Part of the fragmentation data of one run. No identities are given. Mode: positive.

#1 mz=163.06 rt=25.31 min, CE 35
(60.9250, 5) (95.0559, 3) (106.9129, 5) (116.9673, 69) (134.8768, 13) (144.9702, 100)

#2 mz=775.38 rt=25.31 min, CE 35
(307.8679, 11) (321.0284, 2) (338.9986, 1) (345.2602, 9) (371.2584, 2) (373.3769, 2) (379.2840, 5) (383.0220, 6) (397.1857, 12) (428.2061, 2) (489.9324, 6) (496.3420, 9) (512.9731, 5) (523.4642, 6) (541.3884, 89) (559.4008, 100) (561.3660, 9) (679.5742, 3) (739.5821, 2) (757.2509, 19)

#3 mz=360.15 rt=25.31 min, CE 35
(158.9816, 2) (198.0980, 4) (234.1611, 1) (270.7239, 4) (289.0338, 12) (302.1031, 15) (307.2892, 3) (312.2004, 5) (313.8911, 1) (324.7974, 96) (329.3338, 5) (330.1240, 8) (337.0209, 5) (341.9052, 26) (342.9167, 100)

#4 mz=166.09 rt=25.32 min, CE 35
(119.9785, 100) (148.8969, 8)

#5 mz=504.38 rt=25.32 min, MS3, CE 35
(244.1917, 100) (260.9094, 32) (358.4097, 16) (407.0364, 18) (486.3506, 17)

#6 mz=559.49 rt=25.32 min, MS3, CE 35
(261.3956, 2) (281.0289, 12) (299.3665, 11) (314.9204, 9) (335.4620, 7) (359.9034, 6) (363.1738, 11) (388.9858, 6) (430.9916, 14) (444.4470, 8) (460.2907, 45) (531.2818, 8) (541.4034, 100)

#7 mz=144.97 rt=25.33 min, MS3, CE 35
(84.9307, 7) (98.9553, 14) (116.9914, 38) (127.1555, 100)

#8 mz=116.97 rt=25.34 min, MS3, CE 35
(70.4873, 38) (98.9237, 100)

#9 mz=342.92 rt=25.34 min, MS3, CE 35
(156.1315, 100)

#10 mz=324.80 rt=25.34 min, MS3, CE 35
(234.2766, 100)

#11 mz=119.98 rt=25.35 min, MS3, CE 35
(91.0764, 10) (93.0125, 100) (102.9876, 8)

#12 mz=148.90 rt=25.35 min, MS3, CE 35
(130.9665, 100)

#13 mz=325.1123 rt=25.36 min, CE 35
(162.8345, 18) (178.9020, 1) (181.1128, 2) (194.9393, 3) (213.0789, 1) (221.0649, 3) (221.9248, 2) (224.8289, 4) (229.1494, 5) (235.2422, 2) (240.9722, 7) (253.2167, 10) (259.2165, 3) (261.2648, 1) (264.9828, 2) (268.2711, 41) (269.1969, 75) (271.1292, 20) (281.3044, 3) (283.1503, 1) (288.8512, 100) (307.1998, 15)

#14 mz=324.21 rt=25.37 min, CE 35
(212.0627, 4) (233.9310, 1) (268.1896, 100) (269.3098, 1) (279.1609, 1)

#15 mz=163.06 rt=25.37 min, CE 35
(69.0862, 1) (85.0081, 5) (88.8617, 4) (95.0135, 2) (96.9131, 15) (107.0026, 2) (113.0543, 3) (114.8806, 22) (116.9579, 100) (126.8765, 28) (134.9623, 36) (150.8896, 3)

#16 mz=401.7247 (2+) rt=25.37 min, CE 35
(227.2118, 3) (244.1548, 35) (281.0732, 4) (299.2773, 75) (300.4845, 3) (344.1649, 3) (354.3411, 3) (365.2292, 3) (372.2760, 3) (378.2961, 5) (383.4268, 9) (384.2451, 5) (387.5077, 8) (390.4020, 5) (392.7572, 11) (393.3857, 4) (459.2952, 3) (501.6873, 23) (504.2476, 100) (559.4561, 89) (603.4998, 4) (656.5361, 17)

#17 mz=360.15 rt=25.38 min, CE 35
(180.0906, 13) (199.1066, 5) (258.9377, 7) (270.0036, 10) (288.9273, 7) (300.0698, 2) (307.2819, 4) (316.0215, 1) (321.8944, 3) (324.1510, 13) (324.9444, 55) (329.3152, 2) (332.0980, 16) (339.8644, 12) (342.3084, 100) (343.2372, 21)

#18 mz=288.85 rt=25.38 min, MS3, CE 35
(99.0013, 36) (192.5926, 38) (253.3074, 70) (270.8806, 100)

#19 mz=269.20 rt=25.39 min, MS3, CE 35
(212.2021, 87) (213.2250, 100) (254.1535, 13)

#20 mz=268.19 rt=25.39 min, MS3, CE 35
(184.1061, 2) (212.0537, 100) (252.0377, 6)

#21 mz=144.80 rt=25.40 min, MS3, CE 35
(108.9980, 100) (127.0794, 46)

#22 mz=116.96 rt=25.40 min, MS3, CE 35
(68.8515, 43) (73.0913, 12) (80.8422, 15) (98.8834, 100)

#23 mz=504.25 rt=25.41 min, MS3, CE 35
(149.8424, 9) (226.9305, 11) (244.1793, 100) (358.3300, 14)

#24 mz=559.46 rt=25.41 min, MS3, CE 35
(261.1153, 9) (281.1247, 21) (299.4438, 3) (443.0486, 3) (460.4949, 24) (462.5571, 4) (515.5468, 9) (516.3334, 10) (531.1884, 2) (532.2667, 10) (541.3810, 100) (542.6645, 26)

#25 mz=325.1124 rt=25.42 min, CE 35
(194.9622, 2) (211.0789, 6) (216.8310, 2) (224.9715, 3) (227.0769, 2) (229.0795, 7) (241.1849, 10) (252.9603, 2) (259.0184, 15) (262.9219, 3) (264.8019, 2) (268.2159, 94) (269.1213, 73) (271.0453, 16) (277.0182, 3) (279.1647, 2) (287.1741, 1) (288.9319, 100) (307.0124, 27)

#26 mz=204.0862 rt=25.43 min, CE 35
(95.9640, 13) (110.0123, 3) (113.8743, 70) (122.1382, 1) (125.9236, 47) (126.9346, 13) (137.9781, 30) (144.0172, 58) (145.0448, 16) (150.1201, 4) (156.0159, 24) (159.9144, 2) (167.9577, 100) (173.9758, 2) (180.9666, 2) (185.9616, 60) (186.9902, 6)

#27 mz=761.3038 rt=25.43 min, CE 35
(313.2741, 14) (343.3015, 11) (492.8550, 20) (515.1080, 31) (527.2160, 20) (545.2826, 32) (670.6274, 7) (725.1772, 99) (743.0776, 100)

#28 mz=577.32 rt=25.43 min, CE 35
(201.1184, 3) (260.2284, 6) (272.1276, 2) (370.3406, 2) (370.9839, 10) (389.1822, 1) (406.2216, 2) (424.2765, 26) (432.1516, 2) (433.7974, 2) (442.2258, 28) (455.3323, 2) (460.1701, 100) (495.5878, 17) (507.2655, 19) (515.4012, 2) (516.7130, 5) (523.4043, 14) (541.4523, 11) (559.2331, 26) (565.7762, 12) (568.4481, 4)

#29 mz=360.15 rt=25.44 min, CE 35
(158.9670, 29) (179.8253, 6) (296.1386, 6) (305.9420, 21) (307.2633, 10) (310.8458, 7) (312.0114, 4) (336.4101, 4) (339.3385, 20) (340.1979, 3) (342.8552, 100)

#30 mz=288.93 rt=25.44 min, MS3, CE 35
(195.1066, 46) (211.2548, 19) (217.2539, 28) (243.2501, 35) (245.0617, 41) (247.2235, 16) (253.1030, 40) (271.0577, 100) (283.5714, 45)

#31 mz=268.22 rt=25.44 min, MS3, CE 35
(212.0084, 100) (260.6263, 27)

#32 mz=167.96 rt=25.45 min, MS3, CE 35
(98.6974, 11) (107.9018, 14) (109.0055, 14) (109.9566, 78) (122.0388, 14) (125.9215, 100) (126.8638, 37) (138.1406, 43) (139.8978, 34) (150.0720, 98)

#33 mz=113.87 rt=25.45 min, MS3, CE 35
(96.0043, 100)

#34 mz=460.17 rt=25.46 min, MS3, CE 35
(201.1026, 6) (398.3094, 4) (407.2489, 9) (415.2899, 2) (416.5615, 7) (424.2152, 57) (432.2788, 7) (442.1566, 100)

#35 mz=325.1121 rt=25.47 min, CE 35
(135.1027, 3) (144.9954, 4) (146.8812, 2) (162.8926, 8) (170.9753, 1) (192.9584, 2) (217.0365, 1) (228.7383, 1) (231.1229, 2) (241.2484, 3) (253.0790, 7) (259.2943, 1) (268.2292, 37) (269.2321, 46) (270.8136, 6) (278.9494, 1) (288.8503, 100) (294.9123, 2) (307.0015, 17) (315.7633, 3)

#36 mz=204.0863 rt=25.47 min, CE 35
(83.9165, 4) (84.9790, 2) (95.8988, 15) (96.8911, 2) (107.9629, 1) (110.1258, 1) (113.8965, 50) (122.0178, 1) (125.9136, 37) (127.0096, 8) (137.9797, 22) (143.9642, 50) (144.9750, 14) (149.9806, 6) (155.9997, 21) (162.0276, 3) (162.8694, 1) (168.0093, 100) (173.8854, 2) (185.9942, 52) (187.0691, 3)

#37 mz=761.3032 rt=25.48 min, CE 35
(251.9865, 6) (313.2026, 17) (343.0532, 15) (386.4504, 4) (447.4114, 3) (457.9482, 7) (471.2949, 13) (508.0604, 3) (515.2551, 100) (523.4161, 10) (527.2256, 15) (541.1711, 7) (545.2448, 68) (646.0098, 7) (670.9611, 9) (725.1534, 23) (743.1321, 78) (743.7385, 13)

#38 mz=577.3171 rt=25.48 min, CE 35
(259.8957, 4) (290.0252, 3) (353.2236, 8) (361.1393, 6) (370.8250, 4) (377.2997, 3) (414.3441, 5) (415.1826, 6) (424.2841, 28) (425.3161, 3) (432.3208, 3) (442.2388, 49) (460.1724, 100) (486.7726, 2) (492.2671, 3) (522.4037, 4) (523.3773, 5) (535.3914, 3) (541.3027, 9) (549.7682, 3) (559.4859, 38) (562.5880, 4)

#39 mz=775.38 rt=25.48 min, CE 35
(326.8593, 2) (373.1322, 4) (395.4590, 3) (410.2460, 15) (446.3373, 5) (506.3888, 4) (513.1425, 7) (519.5094, 3) (523.2289, 6) (541.3118, 88) (559.1925, 100) (560.2412, 2) (561.3035, 19) (643.1110, 7) (663.3962, 4) (693.8289, 25) (729.5455, 4) (756.5195, 3) (757.4846, 4)

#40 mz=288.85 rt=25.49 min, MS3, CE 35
(117.0321, 79) (163.3365, 99) (211.1332, 40) (229.3049, 30) (252.9495, 100) (271.1326, 100)

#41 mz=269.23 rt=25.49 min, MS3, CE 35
(90.1395, 4) (120.0232, 4) (212.0457, 42) (213.1275, 100) (253.0984, 12)

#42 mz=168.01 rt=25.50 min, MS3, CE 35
(79.8560, 6) (80.8060, 5) (84.9731, 3) (107.8573, 11) (109.9743, 90) (122.1788, 13) (124.1903, 6) (125.9948, 100) (126.9740, 16) (137.9857, 96) (150.0499, 60)

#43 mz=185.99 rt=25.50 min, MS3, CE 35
(95.7632, 12) (96.7924, 8) (107.6303, 9) (114.0563, 7) (124.0446, 5) (126.0083, 65) (127.0413, 5) (143.8801, 9) (144.7834, 3) (156.0014, 39) (167.9572, 100)

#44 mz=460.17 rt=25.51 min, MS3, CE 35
(272.1993, 4) (290.2246, 3) (361.0986, 7) (398.4737, 29) (424.3395, 27) (432.1992, 17) (442.3065, 100)

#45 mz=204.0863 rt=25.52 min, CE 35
(83.9631, 5) (85.0322, 2) (95.9429, 6) (96.8876, 1) (97.9522, 2) (109.9804, 2) (113.9687, 48) (125.9777, 51) (127.0084, 8) (138.0167, 28) (143.9862, 58) (145.0827, 11) (150.0369, 6) (156.0199, 21) (163.0538, 6) (168.0052, 100) (186.0864, 53) (187.0599, 7)

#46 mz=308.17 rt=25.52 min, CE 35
(166.1198, 3) (167.0173, 4) (195.1408, 100) (237.2368, 2) (238.1113, 2) (239.2109, 2) (272.8523, 1) (289.8240, 4) (291.2631, 8) (292.9183, 1) (295.9832, 1) (302.1230, 1)

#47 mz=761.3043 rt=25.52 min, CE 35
(313.0995, 4) (343.0815, 8) (361.2723, 5) (410.1160, 2) (447.3034, 13) (472.1770, 6) (515.3823, 100) (523.4810, 3) (527.1127, 13) (544.2511, 2) (545.3267, 71) (600.1981, 4) (621.6801, 6) (652.9872, 14) (701.5208, 12) (725.3233, 22) (743.3239, 58)

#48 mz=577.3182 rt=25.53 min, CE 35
(331.1193, 3) (342.9932, 4) (359.2892, 4) (361.3083, 5) (370.7075, 5) (371.3910, 6) (377.2520, 5) (389.3970, 8) (396.8773, 6) (415.1656, 4) (424.1542, 20) (432.0512, 3) (442.2787, 36) (460.3240, 100) (468.8853, 5) (523.5182, 4) (541.2061, 13) (550.6453, 4) (559.2964, 16) (564.7679, 10) (567.8378, 6) (568.4644, 4)

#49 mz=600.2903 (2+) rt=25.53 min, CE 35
(437.9644, 2) (468.3356, 2) (474.2676, 2) (477.5134, 55) (483.3418, 18) (484.1320, 2) (492.3224, 100) (500.4398, 3) (501.4238, 12) (510.2996, 11) (545.4313, 3) (553.7398, 3) (555.9677, 3) (564.2706, 3) (573.5346, 15) (581.4795, 5) (582.2740, 25) (649.3959, 6) (659.1307, 3) (705.4321, 2) (755.2272, 3) (875.5615, 5)

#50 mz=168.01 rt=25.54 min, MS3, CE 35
(110.2267, 39) (126.1425, 100) (137.9499, 19) (149.7828, 13)

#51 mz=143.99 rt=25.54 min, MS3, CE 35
(68.8925, 2) (126.0132, 100)

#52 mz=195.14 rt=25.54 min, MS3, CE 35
(97.9328, 5) (125.1023, 12) (153.0304, 3) (167.1056, 100)

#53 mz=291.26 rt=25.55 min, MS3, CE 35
(263.1830, 100)

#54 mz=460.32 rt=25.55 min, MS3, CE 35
(226.7629, 4) (260.2991, 3) (361.3250, 6) (381.1775, 6) (388.8781, 4) (396.4955, 6) (399.0867, 2) (407.1802, 2) (414.3593, 2) (424.3883, 28) (431.9576, 6) (442.2154, 100)

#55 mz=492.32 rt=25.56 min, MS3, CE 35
(275.9469, 15) (338.3458, 4) (450.4548, 22) (465.7933, 8) (474.2831, 21) (474.8911, 4) (483.4686, 100)

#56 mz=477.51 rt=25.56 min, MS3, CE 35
(310.5448, 8) (435.4379, 20) (450.3188, 31) (459.4979, 35) (468.4163, 100)

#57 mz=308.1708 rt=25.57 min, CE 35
(166.0671, 5) (167.0607, 5) (177.2293, 1) (181.2313, 1) (195.1288, 100) (237.1299, 2) (238.1284, 1) (239.1923, 3) (280.0784, 2) (291.2206, 5)

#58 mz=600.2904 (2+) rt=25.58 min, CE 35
(317.5817, 1) (438.1162, 3) (439.9308, 1) (454.5014, 1) (459.2447, 5) (468.2804, 9) (477.3428, 38) (478.0986, 1) (483.4464, 10) (492.2543, 100) (500.2856, 6) (555.5192, 12) (558.6208, 6) (564.5392, 2) (573.6024, 6) (582.4417, 23) (743.2871, 1) (808.5961, 3) (857.8051, 2) (875.6367, 5) (1019.4919, 1) (1184.8381, 1)

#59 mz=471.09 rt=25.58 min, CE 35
(195.2269, 19) (239.9736, 9) (268.8620, 9) (309.0532, 12) (353.1332, 35) (371.4572, 13) (429.7936, 28) (440.2784, 6) (452.4481, 75) (453.3194, 100)

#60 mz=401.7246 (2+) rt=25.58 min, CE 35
(227.2870, 3) (244.1604, 40) (245.2046, 4) (270.9025, 4) (281.2747, 11) (299.2581, 80) (311.4363, 4) (383.7979, 4) (388.1568, 3) (390.3651, 7) (392.6163, 8) (393.2589, 4) (395.0977, 3) (504.3652, 100) (505.2365, 5) (529.7897, 7) (538.4701, 3) (559.4304, 87) (603.5486, 4) (656.5069, 15) (674.4258, 3) (675.3743, 2)

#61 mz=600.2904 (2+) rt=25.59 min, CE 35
(429.4675, 7) (438.5009, 10) (468.2338, 10) (468.8450, 12) (474.3754, 5) (477.2876, 29) (477.9167, 27) (483.2744, 15) (492.4616, 100) (493.1276, 12) (501.3250, 7) (510.6188, 6) (519.4339, 8) (535.2446, 2) (557.3361, 3) (558.6772, 14) (573.4941, 28) (582.3813, 47) (583.0009, 25) (591.4665, 4) (716.7019, 2) (875.7138, 3)

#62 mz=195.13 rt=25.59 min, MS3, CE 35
(69.9529, 2) (97.9008, 10) (124.9533, 16) (167.0286, 100)

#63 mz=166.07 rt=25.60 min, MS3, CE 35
(70.0974, 48) (137.9303, 100)

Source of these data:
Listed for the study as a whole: food metagenome, blank sample
Mass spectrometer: LTQ-FT (Thermo Fisher Scientific)
This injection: organism: food metagenome; food: Lactic acid bacteria beverages
Project: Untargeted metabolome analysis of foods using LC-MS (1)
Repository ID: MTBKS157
